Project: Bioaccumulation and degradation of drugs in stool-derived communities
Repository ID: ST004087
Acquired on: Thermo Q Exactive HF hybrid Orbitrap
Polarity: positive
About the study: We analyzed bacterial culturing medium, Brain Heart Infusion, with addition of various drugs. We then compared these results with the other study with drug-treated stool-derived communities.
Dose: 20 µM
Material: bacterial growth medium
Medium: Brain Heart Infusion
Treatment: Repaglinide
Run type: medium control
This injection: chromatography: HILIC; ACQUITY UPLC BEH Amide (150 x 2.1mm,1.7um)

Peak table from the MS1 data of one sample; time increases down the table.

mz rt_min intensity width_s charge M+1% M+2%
375.2237 2.94 3.0e6 7 - - -
589.3092 2.94 1.3e6 2 2 59 -
361.2197 2.94 1.3e6 3 - - -
361.2079 2.94 1.0e6 3 - - -
404.2503 2.94 9.8e5 3 - - -
251.1918 2.94 8.3e5 2 - - -
221.0769 2.94 8.3e5 2 - - -
440.2384 2.94 6.1e5 2 - - -
195.1232 2.94 5.8e5 3 - - -
152.0567 2.94 5.6e5 2 - - -
342.1774 2.94 5.3e5 3 - - -
380.2027 2.94 4.8e5 2 - - -
395.2037 2.94 3.5e5 2 - - -
364.0655 2.94 3.3e6 2 - - -
157.0743 2.94 3.1e6 2 - - -
446.2606 2.94 3.0e6 2 1 20 -
84.0811 2.94 2.0e6 1 - - -
261.1193 2.94 1.2e6 2 - - -
193.0818 2.94 1.2e6 2 - - -
260.1719 2.94 1.2e6 2 - - -
695.6733 2.94 1.1e6 3 3 119 -
93.0451 2.94 1.0e6 2 - - -
95.0607 2.94 9.9e5 3 - - -
83.0608 2.94 8.6e5 2 - - -
408.2340 2.94 7.8e5 5 - - -
414.2463 2.94 7.4e5 3 - - -
265.2387 2.94 7.3e5 4 - - -
427.2302 2.94 6.9e5 4 - - -
457.2770 2.95 1.9e6 3 1 20 -
675.3297 2.95 1.9e6 2 - - -
336.1402 2.95 1.8e6 2 - - -
257.1973 2.95 1.7e6 3 - - -
400.2304 2.95 1.7e6 2 - - -
675.2839 2.95 1.5e6 2 1 27 -
315.2028 2.95 1.1e6 3 - - -
290.2073 2.95 6.2e5 4 - - -
533.2934 2.95 5.3e5 3 - - -
158.0924 2.96 3.1e6 2 - - -
252.1344 2.96 1.3e6 2 - - -
322.7083 2.96 1.1e6 3 - - -
582.3008 2.96 1.0e6 3 2 77 -
258.1869 2.96 9.3e5 3 - - -
181.1565 2.96 8.7e5 2 - - -
175.7698 2.96 8.5e5 2 - - -
174.4715 2.96 8.1e5 1 - - -
574.8061 2.96 6.7e5 2 - - -
241.1294 2.96 6.3e5 2 - - -
263.0874 2.96 2.3e6 3 - - -
112.0872 2.96 1.1e6 3 - - -
174.1350 2.96 1.0e6 2 - - -
147.6140 2.96 9.7e5 2 - - -
438.7353 2.96 8.5e5 3 - - -
146.6141 2.96 7.8e5 2 - - -
388.2306 2.96 7.4e5 6 - - -
113.0711 2.96 7.0e5 2 - - -
734.8717 2.96 6.9e5 3 - - -
335.1562 2.96 6.0e5 2 - - -
490.2145 2.97 3.4e6 2 - - -
372.2241 2.97 2.8e6 2 - - -
138.1365 2.97 2.7e6 2 - - -
293.2183 2.97 2.3e6 2 - - -
317.1931 2.97 2.1e6 3 - - -
360.2240 2.97 1.9e6 4 - - -
577.2463 2.97 1.8e6 3 - - -
313.1871 2.97 1.6e6 2 - - -
101.1076 2.97 1.3e6 2 - - -
102.0916 2.97 9.7e5 2 - - -
92.1313 2.97 9.2e5 2 - - -
131.0835 2.97 7.8e5 2 - - -
220.0929 2.97 6.4e5 2 - - -
431.2616 2.97 5.4e5 4 - - -
292.1139 2.97 5.3e5 3 - - -
111.0919 2.97 4.5e5 2 - - -
329.1936 2.97 4.4e5 4 - - -
430.2412 2.98 3.3e6 2 1 20 29
213.0982 2.98 2.7e6 4 - - -
396.2368 2.98 2.6e6 2 2 36 -
112.0758 2.98 1.2e6 2 - - -
191.0663 2.98 7.5e5 3 - - -
301.1868 2.98 6.1e5 2 - - -
247.6580 2.98 3.5e6 3 - - -
289.1870 2.98 2.9e6 2 - - -
494.3086 2.98 2.6e6 3 1 33 -
669.3523 2.98 1.3e6 2 2 70 -
70.0657 2.98 1.3e6 4 - - -
231.6227 2.98 1.2e6 2 - - -
533.2751 2.98 1.0e6 2 - - -
558.3243 2.98 1.0e6 2 - - -
611.3043 2.98 6.7e5 3 2 76 -
715.3761 2.98 5.9e5 2 - - -
517.2737 2.98 5.7e5 4 - - -
99.0920 2.98 5.1e5 2 - - -
475.2876 2.98 5.1e5 3 - - -
609.2987 2.98 4.4e5 2 - - -
417.2458 2.98 3.4e5 3 - - -
257.2337 2.99 2.9e6 2 - - -
391.1460 2.99 2.4e6 2 - - -
257.1245 2.99 2.1e6 4 - - -
391.2010 2.99 1.6e6 2 - - -
522.7643 2.99 1.4e6 2 2 58 -
260.0529 2.99 1.1e6 2 - - -
347.2039 2.99 1.0e6 3 - - -
447.2565 2.99 8.7e5 4 - - -
657.3285 2.99 8.0e5 3 2 78 -
477.7505 2.99 7.0e5 2 2 85 -
402.2342 2.99 6.8e5 2 - - -
493.1782 2.99 6.2e5 3 - - -
411.2167 2.99 5.8e5 2 - - -
390.2347 2.99 5.6e5 3 - - -
633.3449 2.99 5.3e5 7 - - -
285.6898 2.99 4.2e5 3 - - -
239.6478 2.99 4.1e5 2 - - -
321.1406 3.00 3.1e6 2 1 15 -
319.1977 3.00 2.4e6 3 1 19 -
262.1034 3.00 2.1e6 2 - - -
375.1989 3.00 1.8e6 3 - - -
285.1194 3.00 1.8e6 3 - - -
662.8230 3.00 1.4e6 4 2 81 -
267.1564 3.00 9.1e5 2 - - -
534.2520 3.00 9.1e5 2 - - -
695.3421 3.00 7.8e5 2 - - -
439.5902 3.00 6.6e5 2 - - -
249.0717 3.00 6.4e5 2 - - -
331.1976 3.00 5.6e5 1 - - -
129.1206 3.00 5.3e5 3 - - -
106.0501 3.00 5.0e5 3 - - -
64.0327 3.00 4.9e5 3 - - -
213.1347 3.00 4.1e5 3 - - -
287.1482 3.00 3.7e5 3 - - -
64.0337 3.00 3.3e5 3 - - -
358.2085 3.00 3.2e5 3 - - -
347.1927 3.00 3.1e6 3 1 13 -
222.6557 3.00 1.6e6 5 - - -
219.1340 3.00 1.4e6 3 - - -
221.0768 3.00 1.1e6 2 - - -
416.2257 3.00 1.1e6 3 - - -
314.1463 3.00 1.0e6 3 - - -
578.7962 3.00 8.6e5 2 2 75 -
376.1463 3.00 5.9e5 3 - - -
353.1748 3.00 4.4e5 2 - - -
406.1569 3.00 4.3e5 2 - - -
344.7217 3.00 3.6e5 2 - - -
266.1788 3.01 2.4e6 3 2 26 -
319.1614 3.01 1.9e6 3 - - -
251.1666 3.01 1.9e6 3 2 22 -
523.7532 3.01 1.2e6 3 2 49 -
294.1479 3.01 1.2e6 3 - - -
489.2669 3.01 1.0e6 3 - - -
473.2726 3.01 9.5e5 3 - - -
230.1681 3.01 8.7e5 3 - - -
349.2073 3.01 8.0e5 2 - - -
244.1715 3.01 7.8e5 3 - - -
662.3177 3.01 7.3e5 3 - - -
225.6449 3.01 5.4e5 3 - - -
322.1544 3.01 5.2e5 2 - - -
429.2458 3.01 4.6e5 3 - - -
418.2295 3.01 4.2e5 2 - - -
301.2052 3.01 3.8e5 2 - - -
342.1409 3.01 3.4e5 3 - - -
548.2936 3.01 3.1e5 2 - - -
270.1198 3.02 3.0e6 3 1 11 -
208.6527 3.02 3.0e6 4 2 20 -
333.1883 3.02 1.9e6 3 - - -
388.2919 3.02 1.6e6 4 1 23 -
649.8197 3.02 1.5e6 3 2 88 -
194.6496 3.02 1.5e6 4 - - -
416.2980 3.02 1.1e6 4 1 23 -
163.1078 3.02 1.0e6 3 - - -
346.2087 3.02 1.0e6 5 - - -
279.6773 3.02 7.7e5 2 - - -
374.2150 3.02 7.0e5 3 - - -
405.2098 3.02 6.3e5 2 - - -
287.2444 3.02 5.0e5 3 - - -
256.6447 3.02 4.6e5 3 - - -
408.2089 3.02 4.4e5 4 - - -
445.3135 3.02 4.4e5 4 - - -
418.2044 3.02 4.3e5 4 - - -
459.3291 3.02 4.1e5 3 - - -
323.2000 3.02 4.0e5 3 - - -
192.1237 3.02 3.6e5 3 - - -
301.6756 3.02 3.3e5 2 - - -
294.6894 3.02 3.2e5 3 - - -
377.1305 3.02 3.6e6 2 1 17 -
361.1830 3.02 1.5e6 3 - - -
467.7409 3.02 1.4e6 2 2 51 -
277.1507 3.02 1.2e6 3 - - -
377.2032 3.02 1.1e6 3 - - -
237.1758 3.02 8.6e5 3 - - -
654.3572 3.02 7.2e5 2 1 29 -
409.7345 3.02 6.7e5 3 - - -
244.1239 3.02 6.4e5 2 - - -
473.3450 3.02 6.1e5 2 - - -
287.6813 3.02 4.3e5 3 - - -
448.2399 3.02 4.3e5 3 - - -
287.6725 3.02 4.2e5 2 - - -
489.2254 3.02 4.0e5 3 - - -
459.2567 3.02 3.7e5 3 - - -
803.3766 3.02 3.5e5 2 - - -
321.2082 3.02 3.1e5 3 - - -
397.2560 3.03 4.3e6 3 1 17 -
507.2660 3.03 4.1e6 3 2 53 -
387.7126 3.03 2.5e6 2 2 42 -
551.2312 3.03 1.3e6 2 1 27 -
271.1038 3.03 1.3e6 3 - - -
376.2191 3.03 1.1e6 4 - - -
215.6479 3.03 1.1e6 3 - - -
205.1183 3.03 9.8e5 2 - - -
526.7734 3.03 8.4e5 2 2 59 -
360.1990 3.03 8.2e5 3 - - -
273.1737 3.03 7.3e5 3 - - -
414.2167 3.03 7.2e5 3 2 54 -
287.1772 3.03 5.8e5 3 - - -
618.3094 3.03 5.6e5 3 - - -
525.3152 3.03 5.0e5 3 - - -
294.6764 3.03 4.9e5 3 - - -
363.1990 3.03 4.7e5 2 - - -
315.6879 3.03 4.7e5 3 - - -
298.6851 3.03 4.1e5 2 - - -
434.2236 3.03 3.8e5 3 - - -
286.6849 3.03 3.5e5 4 - - -
487.2412 3.03 3.5e5 2 - - -
311.1710 3.03 3.4e5 4 - - -
250.1714 3.03 3.3e5 2 - - -
206.1268 3.03 3.3e5 2 - - -
542.7731 3.03 3.2e5 3 - - -
373.6828 3.03 3.2e5 4 - - -
280.6726 3.03 3.1e5 3 - - -
591.2940 3.04 4.3e6 3 2 56 -
290.1460 3.04 3.8e6 3 - - -
289.1620 3.04 3.4e6 3 1 14 22
199.1316 3.04 1.8e6 3 2 18 -
325.1476 3.04 1.4e6 3 2 29 -
335.1927 3.04 1.3e6 3 1 18 -
338.5129 3.04 1.3e6 4 3 66 -
404.2273 3.04 1.2e6 3 2 32 -
332.1932 3.04 1.1e6 3 - - -
187.6418 3.04 1.0e6 3 2 22 -
402.2824 3.04 7.2e5 3 - - -
383.2403 3.04 6.5e5 4 1 36 -
272.6820 3.04 6.3e5 3 - - -
489.1149 3.04 6.2e5 2 - - -
307.2052 3.04 6.1e5 3 - - -
462.2315 3.04 4.7e5 2 - - -
390.2103 3.04 4.2e5 3 - - -
325.1667 3.04 3.9e5 2 - - -
403.2309 3.04 3.8e5 3 - - -
419.1890 3.04 3.4e5 3 - - -
292.1636 3.04 3.3e5 3 - - -
308.2004 3.04 3.1e5 2 - - -
427.7096 3.04 3.1e5 4 2 54 -
411.2465 3.04 3.1e5 2 - - -
433.2402 3.04 3.1e5 2 - - -
404.2141 3.05 3.6e6 3 1 17 9
518.2654 3.05 2.3e6 3 2 48 -
362.2036 3.05 2.0e6 2 1 10 -
201.6448 3.05 1.5e6 3 2 22 -
295.1501 3.05 1.5e6 3 1 15 -
363.1876 3.05 1.3e6 3 1 19 -
374.2763 3.05 1.3e6 3 - - -
380.2030 3.05 1.0e6 3 - - -
432.2202 3.05 8.0e5 3 - - -
252.1628 3.05 7.1e5 3 2 22 -
391.1936 3.05 7.1e5 3 - - -
252.1692 3.05 6.2e5 4 2 26 -
366.2124 3.05 5.9e5 2 - - -
319.1727 3.05 5.8e5 3 - - -
623.2156 3.05 5.3e5 2 - - -
258.6790 3.05 4.3e5 3 - - -
347.1675 3.05 3.4e5 3 - - -
309.6946 3.05 3.1e5 3 - - -
517.3347 3.05 2.7e6 2 1 27 -
266.1660 3.05 1.5e6 3 2 24 -
390.1984 3.05 1.5e6 2 - - -
318.1298 3.05 1.5e6 4 1 12 -
237.1635 3.05 1.0e6 3 2 24 -
173.1341 3.05 9.0e5 3 - - -
213.2075 3.05 8.0e5 4 - - -
238.1656 3.05 6.4e5 4 2 27 -
391.1819 3.05 5.9e5 3 - - -
410.2137 3.05 5.8e5 3 - - -
265.6743 3.05 4.7e5 4 - - -
419.2133 3.05 3.5e5 2 - - -
533.6167 3.05 3.1e5 2 - - -
349.1721 3.06 1.7e6 2 1 14 -
551.1948 3.06 5.1e5 2 - - -
377.1668 3.06 5.0e5 3 - - -
388.7126 3.06 4.6e5 4 - - -
401.2631 3.06 3.5e5 3 - - -
250.1587 3.06 3.2e5 2 - - -
401.8952 3.07 4.6e5 2 - - -
587.8022 3.07 4.6e5 2 2 46 -
236.1555 3.07 3.8e5 2 - - -
308.1587 3.07 3.5e5 3 - - -
421.2161 3.07 3.3e5 3 - - -
259.6274 3.07 1.4e6 3 2 22 -
491.7883 3.07 1.3e6 3 2 58 -
328.1942 3.07 6.2e5 3 3 71 -
300.1975 3.07 5.0e5 3 2 32 -
587.3096 3.07 4.2e5 2 - - -
296.0980 3.07 3.6e5 3 - - -
178.0711 3.08 9.9e5 3 - - -
192.0867 3.08 9.3e5 3 - - -
190.1074 3.08 6.4e5 8 - - -
200.6370 3.08 6.1e5 3 - - -
156.5926 3.08 5.0e5 3 - - -
316.1876 3.09 4.2e6 4 2 38 -
151.0353 3.09 1.5e6 3 1 11 14
187.6292 3.09 7.7e5 3 - - -
226.0823 3.09 6.2e5 11 - - -
420.7144 3.09 6.0e5 3 - - -
142.5896 3.09 5.3e5 3 - - -
201.6323 3.09 4.7e5 3 - - -
373.1778 3.09 3.5e5 3 - - -
484.7802 3.09 3.3e5 3 2 66 -
173.6262 3.10 4.5e5 3 2 28 -
352.1176 3.10 7.8e5 3 - - -
380.2171 3.10 6.9e5 3 2 45 -
346.2451 3.10 6.7e5 3 1 14 -
312.1780 3.10 5.9e5 4 - - -
374.2513 3.10 4.1e5 3 - - -
202.6346 3.10 3.8e5 3 - - -
275.2080 3.11 3.3e6 3 1 14 -
303.2141 3.11 2.4e6 3 1 12 -
166.1138 3.11 1.5e6 3 - - -
152.1106 3.11 8.6e5 3 2 11 -
376.2556 3.11 3.4e5 3 - - -
216.1399 3.11 3.3e5 3 - - -
216.6319 3.11 3.3e5 3 - - -
412.2304 3.12 4.7e5 3 - - -
230.1432 3.12 3.4e5 3 - - -
477.7723 3.12 3.9e5 3 2 35 -
532.3094 3.12 3.8e5 3 1 39 -
362.2399 3.12 3.3e5 3 - - -
486.3077 3.12 3.1e5 5 - - -
266.6582 3.13 1.1e6 3 2 22 -
357.6935 3.14 6.9e5 4 2 38 -
214.1017 3.18 3.6e5 11 - - -
322.1748 3.18 3.4e5 9 2 26 -
86.0968 3.20 3.1e6 7 - - -
426.2228 3.20 1.0e6 4 2 46 -
233.1245 3.20 4.1e5 9 - - -
81.0174 3.22 1.4e6 3 1 4 -
284.4844 3.22 4.0e5 6 3 54 -
146.1652 3.24 2.6e6 18 1 8 -
553.9164 3.24 6.1e5 9 - - -
390.7042 3.26 3.2e5 6 2 37 -
125.9864 3.27 9.4e5 13 - - -
118.0653 3.28 2.3e6 8 - - -
167.0128 3.29 7.9e5 15 - - -
81.0174 3.30 1.7e6 6 - - -
86.0968 3.31 2.8e6 6 - - -
242.9825 3.31 2.0e6 21 1 8 -
154.9903 3.31 4.3e5 32 - - -
118.0653 3.33 2.3e6 3 - - -
113.9639 3.33 9.1e5 27 - - -
81.0174 3.34 1.8e6 7 - - -
159.9692 3.35 1.2e6 26 - - -
214.0800 3.35 4.0e5 16 - - -
118.0653 3.36 2.4e6 2 - - -
74.0969 3.37 2.4e6 7 - - -
95.0495 3.37 7.1e5 19 - - -
169.9773 3.37 4.2e5 25 - - -
214.1017 3.38 4.3e5 11 - - -
141.9587 3.38 2.9e6 29 - - -
61.0402 3.39 1.5e6 18 - - -
86.0968 3.40 2.3e6 2 - - -
118.0653 3.41 2.3e6 3 - - -
107.0705 3.41 1.3e6 26 - - -
118.0654 3.45 2.5e6 4 - - -
214.0801 3.45 3.6e5 14 - - -
74.0969 3.45 2.4e6 6 - - -
91.0546 3.45 3.9e5 40 - - -
114.0916 3.46 1.8e6 36 - - -
118.0653 3.51 2.4e6 2 - - -
118.0653 3.53 2.4e6 3 - - -
81.0174 3.53 1.1e6 7 - - -
60.0449 3.56 1.9e6 2 - - -
61.0402 3.57 1.5e6 4 - - -
90.0553 3.57 1.6e6 2 - - -
102.1280 3.59 9.8e5 3 - - -
537.5355 3.63 4.5e5 8 1 36 -
118.0653 3.64 2.1e6 5 - - -
680.4805 3.64 3.2e5 6 1 43 -
60.0449 3.65 2.1e6 6 - - -
74.0969 3.66 2.0e6 3 - - -
90.0553 3.66 1.9e6 3 - - -
565.5668 3.66 4.3e5 11 - - -
74.0969 3.68 2.0e6 1 - - -
61.0402 3.68 1.6e6 4 - - -
88.1125 3.68 8.0e5 34 - - -
118.0653 3.69 2.2e6 8 - - -
61.0402 3.74 1.6e6 3 - - -
88.1124 3.75 8.2e5 5 - - -
114.0915 3.75 1.6e6 4 - - -
100.0762 3.75 1.2e6 3 - - -
60.0449 3.77 2.3e6 5 - - -
61.0402 3.77 1.5e6 2 - - -
